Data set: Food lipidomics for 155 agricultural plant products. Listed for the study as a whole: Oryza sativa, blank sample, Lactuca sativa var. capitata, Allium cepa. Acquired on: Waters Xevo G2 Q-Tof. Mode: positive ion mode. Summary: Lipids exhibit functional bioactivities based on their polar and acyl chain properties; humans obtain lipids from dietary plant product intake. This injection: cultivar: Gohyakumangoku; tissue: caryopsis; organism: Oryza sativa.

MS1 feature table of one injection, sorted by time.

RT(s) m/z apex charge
236 449.361 1.5e3 -
236 260.151 1.1e3 -
236 181.121 9.2e2 -
236 244.155 8.0e2 -
236 199.093 7.8e2 -
236 119.089 6.1e2 -
237 747.513 9.8e2 -
237 167.108 9.1e2 -
237 304.180 7.0e2 -
238 115.077 7.7e2 -
238 195.140 6.3e2 -
239 740.549 1.1e3 1
239 205.089 9.8e2 -
239 269.140 7.6e2 -
239 371.320 6.8e2 -
239 241.138 6.7e2 -
239 243.120 6.7e2 -
239 187.097 1.1e3 -
239 413.267 1.0e3 -
239 790.558 8.6e2 -
239 283.152 7.2e2 -
239 139.051 6.3e2 -
239 255.162 8.5e2 -
239 209.118 7.9e2 -
239 705.495 6.6e2 -
240 188.959 1.6e3 -
240 262.165 8.4e2 -
240 141.092 8.3e2 -
240 338.346 6.8e2 -
241 201.109 9.9e2 -
241 111.082 7.9e2 -
241 708.537 6.4e2 -
241 223.134 6.0e2 -
242 591.497 1.3e3 -
242 653.553 1.0e3 -
242 288.179 9.7e2 -
243 860.534 1.7e3 -
243 578.518 1.7e3 -
243 197.114 7.8e2 -
244 714.512 1.3e3 -
244 636.495 1.1e3 -
244 834.589 8.9e2 -
244 269.172 6.5e2 -
244 271.193 6.1e2 -
246 149.022 1.7e3 -
246 617.515 1.2e3 1
246 253.180 7.9e2 -
246 179.107 5.9e2 -
246 283.162 5.9e2 -
247 411.362 1.6e3 -
247 121.123 1.6e3 -
247 251.188 9.6e2 -
247 393.292 9.0e2 -
247 399.340 6.5e2 -
248 863.556 1.6e3 -
249 371.310 8.8e2 -
249 449.334 7.0e2 -
250 228.200 1.5e3 -
250 749.523 1.1e3 -
250 123.081 1.0e3 -
252 955.594 7.1e2 -
252 246.169 6.5e2 -
252 215.127 6.1e2 -
253 185.118 8.4e2 -
254 792.570 1.2e3 -
254 758.336 7.6e2 -
254 211.100 6.1e2 -
254 127.076 5.9e2 -
255 444.411 1.4e3 -
255 764.574 1.3e3 -
255 368.391 7.9e2 -
255 234.139 7.6e2 -
256 297.240 6.3e2 -
257 790.591 7.9e2 -
257 109.104 7.5e2 -
259 627.534 1.3e3 -
259 739.515 1.0e3 -
261 151.096 7.3e2 -
261 183.140 6.3e2 -
262 228.198 1.7e3 -
262 185.122 6.8e2 -
262 253.143 5.9e2 -
263 260.148 8.1e2 -
263 139.119 7.8e2 -
263 241.144 6.0e2 -
265 155.107 1.0e3 -
265 399.351 8.9e2 -
265 195.130 6.1e2 -
267 882.607 1.5e3 -
267 157.088 1.1e3 -
267 201.115 9.0e2 -
267 371.320 8.9e2 -
268 137.102 1.1e3 -
268 428.391 9.4e2 -
271 692.527 1.5e3 -
271 820.643 1.3e3 -
271 442.391 8.1e2 -
271 967.627 6.8e2 -
272 562.515 9.9e2 -
272 796.075 7.4e2 -
